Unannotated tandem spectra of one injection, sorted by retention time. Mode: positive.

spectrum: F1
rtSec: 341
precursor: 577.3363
mzs: [136.1186,167.0992,217.1179,219.0959,263.1342,266.1553,275.1247,295.0826,345.1976,364.2143,413.3357,501.3315,557.3322,575.3212,575.3589,575.3719,575.7961,577.3329]
intensities: [23,21,23,30,28,27,55,22,25,29,24,25,21,52,22,40,25,100]

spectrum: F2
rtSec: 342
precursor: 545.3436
mzs: [210.1242,225.0896,255.2331,291.1616,305.1319,365.1917,366.2428,406.7202,409.1599,411.2693,416.2925,429.2596,463.3059,487.3005,524.5080,525.3430,543.3303,545.3464]
intensities: [21,19,21,18,17,17,18,17,23,21,19,22,19,18,19,20,29,100]

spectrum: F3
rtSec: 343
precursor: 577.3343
mzs: [163.1507,181.0838,192.0744,219.1009,221.1275,225.1613,249.1454,262.1129,275.1242,303.1904,307.1924,318.1921,323.1920,361.1967,432.2154,575.3171,575.3527,577.3381]
intensities: [30,27,27,29,28,28,34,30,66,43,29,30,30,51,29,57,51,100]

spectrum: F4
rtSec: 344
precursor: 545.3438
mzs: [90.0561,127.0802,133.1013,157.1281,171.0979,183.1715,255.2240,256.2782,272.2223,273.2243,274.2274,277.1761,345.2007,385.2872,403.2474,429.2623,543.3439,545.3397]
intensities: [29,7,7,7,7,9,7,7,100,35,9,7,10,7,8,7,10,19]

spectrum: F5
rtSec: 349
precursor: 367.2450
mzs: [95.0494,101.0593,125.1012,133.0600,168.1024,187.1470,193.1222,201.1268,217.2068,221.0864,262.1908,323.1532,346.1783,347.2574,348.1932,348.3047,365.2295,367.2466]
intensities: [16,28,14,13,15,13,14,13,14,14,14,14,17,22,15,13,35,100]

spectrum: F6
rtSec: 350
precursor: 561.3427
mzs: [93.0704,245.1393,284.1775,306.2121,345.2063,347.2154,359.2158,383.2149,385.2387,421.2550,445.2525,463.2692,475.2607,500.3925,541.3443,543.3374,558.3999,561.3383]
intensities: [38,38,27,36,76,37,41,32,28,52,35,37,28,28,28,31,41,100]

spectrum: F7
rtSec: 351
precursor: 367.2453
mzs: [83.0515,95.0844,127.0759,140.0928,167.1074,199.1127,215.1340,225.1620,233.1445,271.0945,287.1887,317.1743,351.2535,359.2120,365.2180,365.2441,365.2670,367.2476]
intensities: [17,18,16,17,16,16,16,18,16,19,25,17,24,19,24,17,26,100]

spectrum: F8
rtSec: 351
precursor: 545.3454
mzs: [95.0851,125.0947,143.1130,175.1121,203.1429,238.1519,245.1347,290.1642,291.1920,319.1955,345.1974,361.2039,361.2342,387.7169,403.2433,511.3587,543.3281,545.3456]
intensities: [23,29,26,22,22,22,23,21,23,25,26,20,23,27,27,22,26,100]

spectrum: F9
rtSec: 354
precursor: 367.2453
mzs: [147.0792,147.1130,157.0882,179.0791,227.0573,235.0363,251.1079,253.1412,272.1477,275.1786,277.2073,287.2369,311.2364,348.2674,351.2671,365.1371,365.2287,367.2464]
intensities: [15,14,15,18,17,15,15,15,16,14,14,14,17,14,16,100,30,84]

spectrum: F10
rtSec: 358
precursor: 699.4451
mzs: [141.0913,152.1161,153.0508,199.1545,217.1449,301.1512,315.2259,321.2475,347.2105,367.2059,399.1788,400.1701,553.3121,555.2908,629.3467,683.4318,697.4940,699.4455]
intensities: [12,12,12,13,11,11,14,15,14,12,24,14,12,11,12,13,13,100]

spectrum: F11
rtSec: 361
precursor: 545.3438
mzs: [125.1457,161.1299,165.0933,191.1429,195.0975,195.1365,199.1686,243.2897,300.1573,313.1786,359.2307,363.2310,406.2410,429.2645,447.2712,499.7904,543.3235,545.3424]
intensities: [19,15,14,14,14,16,16,16,14,33,15,16,15,33,22,18,36,100]

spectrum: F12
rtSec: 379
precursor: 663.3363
mzs: [223.1339,263.1747,335.1764,363.2467,368.2272,383.1995,384.2024,421.3093,543.3863,543.4577,544.3908,559.4229,560.4008,563.3958,583.3831,583.4376,661.3956,663.3362]
intensities: [2,2,2,2,2,2,2,2,17,3,7,3,2,2,2,2,4,100]

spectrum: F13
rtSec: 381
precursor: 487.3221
mzs: [97.1028,124.1409,125.1057,137.1385,161.1401,177.1145,243.1782,287.1865,290.1064,320.1888,329.2124,331.2149,344.2266,407.3371,408.3365,439.3210,485.2804,487.3192]
intensities: [22,22,25,29,26,27,31,26,29,22,32,33,22,65,26,27,39,100]

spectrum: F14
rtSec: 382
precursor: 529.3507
mzs: [117.0903,151.0228,257.1078,323.2534,328.2495,331.2242,369.2359,374.1288,387.2462,413.2677,427.2787,452.3631,455.2758,471.3098,509.2244,513.3489,527.3328,529.3562]
intensities: [23,26,27,27,24,39,35,24,30,54,33,29,25,35,24,27,52,100]

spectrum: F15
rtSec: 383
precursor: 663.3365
mzs: [90.0628,101.0593,110.1045,123.0803,177.1152,211.1478,363.2238,379.2231,440.3191,511.2848,543.3877,544.3895,583.4387,584.4524,661.3153,661.3851,661.4348,663.3370]
intensities: [3,3,3,4,6,4,4,3,3,3,12,8,8,3,3,10,3,100]

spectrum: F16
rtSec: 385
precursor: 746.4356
mzs: [97.0676,101.0734,153.0931,214.0722,277.0752,315.1172,373.2055,396.2097,399.1127,419.2613,483.3717,505.3185,631.4468,649.3285,649.4518,650.4586,651.4684,665.4230]
intensities: [5,5,5,5,6,6,5,6,6,5,7,6,10,7,100,35,13,10]

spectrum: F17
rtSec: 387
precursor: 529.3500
mzs: [105.0601,133.0858,177.1193,177.1603,227.0514,247.2103,324.1709,387.2559,411.3000,413.2649,414.2664,415.2810,455.2664,471.3054,472.3151,487.2665,527.3350,529.3526]
intensities: [16,17,14,15,13,13,15,14,14,31,19,28,14,26,15,13,26,100]

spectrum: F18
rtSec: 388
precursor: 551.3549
mzs: [113.1356,115.9446,117.0947,135.1171,177.0967,199.0677,209.1127,267.1283,313.1121,403.3127,448.3370,451.3722,473.3441,474.3444,527.2997,548.3588,549.3461,551.3550]
intensities: [9,6,6,7,6,7,6,7,6,6,6,9,21,7,6,9,11,100]

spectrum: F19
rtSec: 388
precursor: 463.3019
mzs: [89.0594,101.0573,139.1105,142.0631,145.1032,149.1272,207.1074,266.1722,269.0587,269.1599,313.1861,377.1922,385.1761,386.3064,445.2994,447.1866,461.3010,463.3036]
intensities: [3,4,3,4,3,4,4,4,4,4,3,5,4,4,5,4,6,100]

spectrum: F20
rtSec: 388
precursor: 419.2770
mzs: [83.0878,107.0864,113.0593,117.0947,125.0701,127.0332,129.0907,133.0923,163.1485,237.1417,278.0039,293.1229,329.1993,333.2041,358.7138,383.2984,417.2937,419.2767]
intensities: [8,8,9,9,7,7,7,11,8,8,7,8,7,7,7,7,9,100]

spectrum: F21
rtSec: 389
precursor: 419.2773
mzs: [149.1296,151.0007,188.1045,217.0425,284.1302,289.0625,296.1172,301.1382,307.2233,311.1171,317.2237,321.2158,329.1775,341.2690,367.1512,375.1504,400.2109,419.2775]
intensities: [7,8,7,6,7,7,8,7,7,7,8,6,6,7,8,6,7,100]

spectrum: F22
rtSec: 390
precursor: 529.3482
mzs: [95.0534,133.0889,141.0302,155.1154,163.1513,232.0907,245.1483,319.1877,343.2246,369.2462,397.2927,413.2665,471.3096,472.3022,526.4222,527.2042,527.3335,529.3517]
intensities: [15,13,16,13,14,12,15,18,19,12,13,20,24,12,22,15,32,100]

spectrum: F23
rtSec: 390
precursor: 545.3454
mzs: [217.1621,259.1357,290.1849,329.2110,331.1877,331.2299,345.2027,358.7180,360.2359,445.3024,476.2695,487.3011,488.3227,496.2939,515.7985,543.3315,543.3610,545.3474]
intensities: [23,38,24,29,24,32,24,23,24,29,24,24,22,24,27,49,51,100]

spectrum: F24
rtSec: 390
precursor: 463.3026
mzs: [89.0602,134.0914,142.0965,168.0976,172.1078,183.0981,203.1346,210.0182,249.1455,265.1760,283.1714,337.2884,353.2473,377.2136,391.3214,425.3374,461.2960,463.3036]
intensities: [15,14,17,12,12,11,12,11,13,20,20,15,12,12,13,14,14,100]

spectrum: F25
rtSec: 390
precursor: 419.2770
mzs: [117.0905,129.1294,173.0968,184.1058,192.1192,217.1015,219.1014,222.9741,233.0747,261.1635,339.0902,341.2831,377.2136,383.1702,399.1584,401.1723,417.2616,419.2777]
intensities: [12,14,12,13,16,14,14,16,14,12,13,13,19,18,13,13,17,100]

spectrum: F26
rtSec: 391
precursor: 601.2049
mzs: [81.0691,139.0766,217.1428,233.0761,259.1530,315.2731,324.1967,326.2402,337.2631,381.0861,421.2663,426.7531,434.7590,458.3148,567.3146,583.4412,599.3520,601.2052]
intensities: [11,12,12,44,12,12,16,15,13,12,22,15,14,13,12,12,14,100]

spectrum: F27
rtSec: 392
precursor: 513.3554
mzs: [95.0520,107.0496,108.0947,133.0865,143.1073,180.1820,270.1252,285.1658,311.2057,327.2009,347.1989,396.2537,397.2673,452.2130,489.2011,495.3914,511.3451,513.3578]
intensities: [10,10,9,18,10,13,9,10,10,30,12,10,18,9,11,15,13,100]

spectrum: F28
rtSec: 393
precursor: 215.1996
mzs: [95.0844,97.1009,102.0547,109.1010,117.0871,121.0934,123.1190,136.9077,149.1346,151.0816,163.1486,181.1640,195.1729,199.0643,199.1015,215.2011]
intensities: [9,30,29,23,11,19,28,27,31,21,11,16,21,27,19,100]

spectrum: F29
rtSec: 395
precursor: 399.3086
mzs: [83.0860,119.0857,127.1523,173.1385,185.1366,227.1685,241.1515,253.0813,255.2274,279.2139,283.0572,296.3253,299.2544,309.2268,382.2348,397.2931,397.4272,399.3102]
intensities: [9,10,9,8,8,10,8,8,10,8,9,8,10,10,8,12,9,100]

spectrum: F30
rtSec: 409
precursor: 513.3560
mzs: [117.0781,125.0633,163.1102,175.0697,186.1240,253.1919,257.1556,289.1738,293.2932,373.2202,397.2595,399.2881,453.3401,457.3233,475.3129,511.2935,511.3381,513.3550]
intensities: [7,7,7,9,8,7,7,8,8,6,11,19,9,7,8,7,15,100]

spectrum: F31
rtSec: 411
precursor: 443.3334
mzs: [133.1058,159.1110,184.0755,187.1359,205.1399,221.1424,223.1519,235.1277,255.1919,255.2301,349.1111,355.1877,366.3268,389.3333,409.3453,428.1924,441.2968,443.3338]
intensities: [5,4,3,5,3,3,3,3,3,3,4,3,3,3,3,3,3,100]

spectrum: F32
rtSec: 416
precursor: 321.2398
mzs: [83.0877,121.0604,137.0988,156.0814,176.9244,177.0648,218.0734,241.0771,257.2227,276.1374,305.2507,319.2274,321.2398]
intensities: [14,16,17,14,9,13,14,19,15,16,10,29,100]

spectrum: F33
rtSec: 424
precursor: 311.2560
mzs: [139.1422,143.0904,155.1823,165.1336,194.9505,212.1417,243.1846,269.2908,277.2906,295.2990,297.2529,311.2541]
intensities: [14,19,19,7,13,11,8,9,11,12,9,100]

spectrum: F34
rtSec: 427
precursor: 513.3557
mzs: [113.1355,125.0968,127.1476,133.0851,199.1294,201.1437,221.1338,240.1510,255.2319,329.3075,397.2735,398.2811,421.8048,435.3693,436.3603,455.3139,511.3393,513.3579]
intensities: [19,16,16,22,16,21,18,16,24,19,63,21,19,85,17,25,40,100]

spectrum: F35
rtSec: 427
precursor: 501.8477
mzs: [89.0375,97.1020,111.1174,121.0999,133.0874,175.0855,179.1085,199.9536,221.1314,235.1768,265.0944,269.2382,288.1287,290.1707,330.2441,339.7243,369.2298,499.3720]
intensities: [57,62,51,59,100,62,67,54,64,57,64,72,57,57,51,54,52,64]

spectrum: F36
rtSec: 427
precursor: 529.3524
mzs: [124.0499,133.1013,177.1045,241.1451,255.2355,269.1826,314.2204,356.2209,392.3377,413.2815,435.3692,447.2573,496.4128,526.3367,526.8419,527.2118,527.3458,529.3570]
intensities: [28,34,48,46,55,31,29,32,28,33,39,55,31,32,69,74,59,100]

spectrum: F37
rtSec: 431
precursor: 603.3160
mzs: [87.0511,99.0412,133.0885,151.0323,195.0584,257.1361,265.0973,285.2789,287.1386,315.2010,326.1632,425.3535,483.3651,484.3684,485.3638,499.3557,523.3545,603.3138]
intensities: [3,3,3,3,3,3,3,3,3,4,4,3,13,6,3,4,7,100]

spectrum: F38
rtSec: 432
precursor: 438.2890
mzs: [89.0640,99.1146,127.1451,157.0979,177.1095,198.1383,219.0329,230.1885,251.1612,267.1960,310.1057,324.8697,331.2541,368.8008,397.2238,420.2432,423.3680,436.3406]
intensities: [77,66,60,57,60,57,94,80,66,77,69,57,77,77,89,57,100,66]

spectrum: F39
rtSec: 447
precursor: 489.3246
mzs: [89.0620,91.0520,133.0716,171.0017,219.1337,233.0806,321.1696,362.2757,429.2738,433.4844,438.2866,439.2836,464.2392,473.3596,478.3270,482.2419,487.3423,489.3232]
intensities: [15,15,13,14,22,13,17,14,14,17,17,14,15,14,17,16,14,100]

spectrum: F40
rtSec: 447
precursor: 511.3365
mzs: [111.0756,121.1000,131.0850,133.0854,134.0912,175.1305,177.0862,229.1629,256.2083,313.2185,351.2772,360.2620,395.7236,413.2841,427.2461,429.3372,493.4132,511.3343]
intensities: [21,18,21,21,19,18,21,21,19,22,23,19,25,19,23,19,40,100]

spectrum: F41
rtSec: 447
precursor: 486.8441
mzs: [89.0606,91.0520,117.0904,133.0854,175.1015,195.1206,227.1205,243.2342,269.2455,277.1082,327.2115,369.3144,373.2130,402.2217,421.1715,478.3297,485.2552,485.3199]
intensities: [45,39,43,76,43,100,40,41,38,54,40,49,60,39,44,70,48,48]

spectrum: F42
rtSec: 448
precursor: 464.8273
mzs: [89.0546,111.1155,131.0691,133.0877,170.9991,177.1100,195.1368,254.1515,261.1280,294.2049,351.2027,383.3106,415.2704,437.8407,449.3836,456.3311,456.8231,464.8293]
intensities: [59,44,85,64,41,100,56,68,39,48,41,88,44,42,42,65,48,44]

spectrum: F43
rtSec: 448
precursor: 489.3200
mzs: [133.0670,147.1181,151.1037,188.1074,223.1732,245.1356,248.1349,263.1819,299.3027,317.2559,326.1353,333.1934,363.1557,474.4022,486.3089,486.8097,487.3380,489.3228]
intensities: [24,28,26,30,26,29,34,28,26,24,34,29,25,29,34,38,27,100]

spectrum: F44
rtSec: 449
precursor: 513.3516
mzs: [189.1139,211.1393,240.1506,286.2897,343.2207,353.2433,371.2560,372.2518,373.2207,381.2699,386.2283,415.2754,435.3633,455.3142,493.4113,495.1142,511.3413,513.3585]
intensities: [39,35,29,35,32,30,47,29,28,29,28,31,28,30,41,34,47,100]

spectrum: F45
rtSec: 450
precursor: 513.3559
mzs: [130.1293,189.1250,226.1433,329.2430,353.2458,359.2273,397.2688,411.2857,435.2695,457.7433,470.1957,493.0384,493.4232,494.4190,495.3494,495.4158,511.3409,513.3561]
intensities: [25,25,23,21,30,20,35,23,22,26,20,25,22,25,32,23,28,100]

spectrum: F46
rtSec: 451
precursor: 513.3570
mzs: [87.0552,122.0994,123.0452,149.0570,165.0980,217.1176,249.1402,285.1953,329.3192,347.2248,371.2521,387.7489,389.2758,390.2234,397.2720,429.3116,455.2715,513.3568]
intensities: [40,29,33,27,42,36,27,36,34,26,28,40,26,28,28,28,29,100]

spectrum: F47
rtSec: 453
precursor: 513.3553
mzs: [99.0434,107.0905,145.0887,239.0991,283.1676,333.1494,354.2617,374.2328,415.2478,415.2745,429.2445,429.2952,430.3675,469.3274,502.4745,503.7878,510.4403,513.3522]
intensities: [34,28,36,23,27,24,25,26,36,26,25,34,25,28,27,30,25,100]

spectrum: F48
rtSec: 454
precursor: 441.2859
mzs: [89.0572,96.0206,133.0844,142.9402,143.0878,151.0949,152.1015,164.1471,166.8062,173.1069,211.1014,215.1191,297.2593,301.2556,340.1649,361.3286,397.2324,439.3116]
intensities: [32,17,18,18,18,57,21,17,21,19,16,20,18,21,20,100,21,20]

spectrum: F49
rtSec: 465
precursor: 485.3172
mzs: [101.0714,103.0734,129.1496,169.1992,177.1154,283.2617,285.2629,299.2993,332.0638,333.1917,362.2266,405.3549,407.3624,464.5083,469.3236,477.3694,483.3228,483.3812]
intensities: [26,25,23,32,58,70,20,23,20,41,30,100,28,21,25,24,23,97]

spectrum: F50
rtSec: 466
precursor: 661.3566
mzs: [133.0879,171.1191,198.2176,245.0642,251.2443,265.2572,313.1849,319.1426,331.1721,394.1988,409.3307,451.3367,452.2764,497.1242,541.4041,542.4080,575.3781,661.3566]
intensities: [8,6,7,7,6,6,6,6,7,8,5,8,7,6,10,11,5,100]

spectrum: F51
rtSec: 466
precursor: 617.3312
mzs: [118.0948,133.0836,185.0637,207.0189,222.1483,249.1432,266.1110,291.2240,335.2107,337.1057,477.9837,497.3898,537.4348,538.3791,555.4616,615.3392,615.5319,617.3324]
intensities: [11,12,9,16,13,9,9,11,9,17,10,18,10,13,10,10,9,100]

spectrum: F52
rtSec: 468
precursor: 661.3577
mzs: [96.0209,152.0430,176.0994,283.1081,373.2368,421.2704,447.2929,469.3521,537.3679,541.4092,542.4089,543.3489,543.3860,580.1364,582.4651,658.4498,659.4581,661.3582]
intensities: [6,6,5,6,6,6,6,10,7,8,15,6,6,7,8,6,9,100]

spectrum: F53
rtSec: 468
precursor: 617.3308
mzs: [97.1011,133.0856,208.8713,237.0656,261.1124,271.1507,297.2328,297.2740,315.1564,327.1977,332.0716,427.3499,464.2645,497.3964,531.8516,537.4398,615.4353,617.3334]
intensities: [6,5,6,6,5,5,7,5,7,6,5,5,5,13,5,7,8,100]

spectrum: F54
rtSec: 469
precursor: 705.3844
mzs: [197.2263,243.1152,265.0854,265.2443,288.1430,301.2114,308.2651,337.1935,365.2998,524.3506,575.8607,585.4237,586.4387,586.4851,604.4653,626.4298,669.4308,705.3829]
intensities: [6,6,5,5,5,5,5,5,6,5,5,10,8,5,7,5,7,100]

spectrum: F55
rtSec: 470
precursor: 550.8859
mzs: [95.0088,115.9663,207.2110,286.2631,294.2053,297.2879,326.8231,327.1904,328.0519,337.0999,437.2248,451.2987,471.3663,471.4276,472.3685,527.9960,542.8986,550.8788]
intensities: [15,12,14,15,12,12,14,17,17,15,14,14,100,14,27,13,12,16]

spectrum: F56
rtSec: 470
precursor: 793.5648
mzs: [233.1630,265.0984,265.2605,281.2112,283.1113,301.2011,450.2670,466.2747,673.4791,691.5241,713.5311,720.4988,789.6740,790.1876,790.6099,791.5261,791.6022,793.5638]
intensities: [6,6,8,5,5,5,6,8,7,6,5,7,7,6,7,9,6,100]

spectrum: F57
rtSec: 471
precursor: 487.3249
mzs: [80.0556,89.0607,107.0722,111.1173,117.0906,133.0959,142.9381,170.0891,177.1145,178.1161,254.1409,376.7111,382.7494,405.3545,438.1913,481.2607,485.3842,487.3274]
intensities: [11,7,7,8,8,8,7,7,7,9,7,7,7,11,9,8,19,100]

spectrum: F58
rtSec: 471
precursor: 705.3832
mzs: [133.0856,173.1283,239.1551,257.1339,265.1013,307.1471,395.2670,406.2703,541.4517,585.1979,585.4310,586.4297,586.4656,587.4402,621.3857,625.4966,639.1438,705.3826]
intensities: [4,3,3,3,4,3,4,3,3,3,16,5,6,7,3,3,3,100]

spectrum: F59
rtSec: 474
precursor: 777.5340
mzs: [147.0985,159.1013,221.1129,284.2714,293.1158,441.2302,464.8037,474.0675,516.3357,545.1590,561.7200,583.4777,648.4445,689.4539,761.4149,774.5551,774.6438,777.5298]
intensities: [9,8,13,9,9,8,8,8,10,9,9,8,9,8,9,10,12,100]

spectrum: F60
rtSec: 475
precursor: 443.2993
mzs: [89.0596,93.0773,95.0842,111.1195,145.0982,175.1118,208.0195,221.1337,229.0692,321.0943,341.2161,365.3253,394.4429,399.2272,424.4182,425.4486,441.3470,443.2971]
intensities: [17,15,17,14,13,10,13,15,13,13,13,15,11,13,13,11,13,100]

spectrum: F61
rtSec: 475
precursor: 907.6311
mzs: [115.0734,177.1124,249.1991,278.1331,323.1888,333.7129,397.1727,663.4343,665.4466,673.3091,684.0379,757.7266,769.6358,861.4352,878.5517,880.1226,892.5077,907.6298]
intensities: [14,17,16,16,14,15,15,15,16,17,14,18,17,14,23,17,17,100]

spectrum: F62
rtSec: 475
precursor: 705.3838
mzs: [99.0434,107.0843,280.2494,295.1514,310.1341,347.2238,397.1846,516.9106,585.4324,586.3773,586.4548,587.4387,637.3610,642.0554,702.5157,703.4926,703.6194,705.3811]
intensities: [7,5,5,6,7,4,4,5,17,6,7,7,5,5,5,5,6,100]

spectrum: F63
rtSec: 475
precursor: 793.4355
mzs: [125.1346,133.0898,205.1429,225.0989,231.1627,239.1729,262.1229,281.2605,309.1319,327.1894,601.4316,673.4915,674.4930,690.4541,767.9847,774.8434,790.6219,793.4342]
intensities: [5,5,5,4,4,5,6,6,4,5,4,9,12,5,6,5,4,100]

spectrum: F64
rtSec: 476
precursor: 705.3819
mzs: [98.0727,99.8577,184.0001,239.0838,251.0891,283.1777,383.3138,383.3606,392.2116,401.2314,556.2022,585.4382,603.4473,604.4523,625.4401,695.9863,703.4740,705.3837]
intensities: [5,6,7,5,5,5,6,5,7,5,5,23,6,8,5,7,5,100]

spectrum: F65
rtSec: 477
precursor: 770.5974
mzs: [89.0583,90.0627,111.0881,111.1222,123.1223,133.0861,134.0935,177.1152,327.2004,597.0543,617.3599,670.5168,691.4960,692.5002,718.3499,750.0173,767.4941,770.5958]
intensities: [13,7,8,10,8,13,8,11,10,8,7,7,10,9,9,7,8,100]

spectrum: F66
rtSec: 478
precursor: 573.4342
mzs: [101.0714,129.0953,141.0632,184.8847,189.1139,211.2000,221.1311,265.1012,265.1628,452.7375,499.3506,534.3474,537.0208,557.3493,567.0433,570.5038,571.6240,573.4344]
intensities: [5,6,5,5,5,4,5,4,4,4,5,5,6,4,4,8,4,100]

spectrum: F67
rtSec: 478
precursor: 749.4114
mzs: [87.0420,117.0969,133.0877,304.2115,336.8055,362.2795,430.3762,460.3371,629.4661,630.4927,648.4734,660.6581,669.4525,669.5038,692.4713,746.5968,747.4989,749.4103]
intensities: [10,9,12,8,6,7,8,7,28,9,10,7,8,10,9,7,8,100]

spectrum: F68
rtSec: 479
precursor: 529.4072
mzs: [116.0754,154.9787,169.0850,265.1269,297.2387,299.1508,301.1001,312.9921,329.2641,383.2903,449.3619,482.0052,484.2771,509.4221,513.3491,527.3770,527.5188,529.4062]
intensities: [5,3,6,5,5,4,4,4,5,3,4,8,4,4,3,6,5,100]

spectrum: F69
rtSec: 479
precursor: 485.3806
mzs: [115.1143,117.0873,139.0739,173.1519,178.1104,195.1199,203.1910,213.1143,231.1961,311.2189,330.3057,331.2003,422.3408,429.2692,448.0584,483.2935,483.5280,485.3813]
intensities: [7,7,5,6,7,5,7,5,5,5,7,5,5,6,5,5,10,100]

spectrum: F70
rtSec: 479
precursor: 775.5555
mzs: [130.0927,200.9828,257.2451,333.2002,365.2494,371.1380,397.1927,475.1871,505.3087,634.3182,647.5018,647.8617,677.4290,693.5033,734.8455,758.3410,771.4216,775.5497]
intensities: [20,15,16,17,17,14,16,19,13,19,13,13,16,14,14,14,19,100]

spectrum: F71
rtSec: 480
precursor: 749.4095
mzs: [249.1521,264.2812,271.1728,293.1977,327.2220,355.2669,505.2549,586.4305,618.1418,629.4449,647.4512,647.5018,648.4631,649.4898,738.2830,747.4966,747.5361,749.4106]
intensities: [8,11,8,8,8,8,9,9,8,16,9,9,11,16,9,11,12,100]

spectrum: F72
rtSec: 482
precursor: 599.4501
mzs: [119.0901,127.1478,201.1497,254.2867,261.1345,270.3114,275.2814,299.2718,310.0996,386.1462,446.0969,466.9194,477.0694,506.5636,516.4182,540.3859,596.5064,599.4490]
intensities: [3,4,4,4,3,3,3,3,5,4,4,3,3,3,3,3,3,100]

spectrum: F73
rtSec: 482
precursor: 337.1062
mzs: [101.0854,175.1464,212.0113,223.1822,260.1667,319.0427,335.1698,335.1928,337.1031]
intensities: [8,11,18,8,11,13,11,15,100]

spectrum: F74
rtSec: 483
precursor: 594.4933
mzs: [95.0823,98.1017,102.0708,107.0477,133.0823,133.0991,155.0830,177.1135,292.3086,356.3452,383.3513,435.1693,515.3922,516.3804,577.4715,579.4590,591.3942,594.4981]
intensities: [24,25,22,25,26,24,19,25,25,21,20,25,25,26,58,24,20,100]

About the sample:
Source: Homo sapiens
Mass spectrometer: maXis
Run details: material: skin swab, upper back; method: reverse phase C18, positive ESI, Maxis Impact II; clinical group: healthy; time: Week 8
Study: Lululemon clothes study
Repository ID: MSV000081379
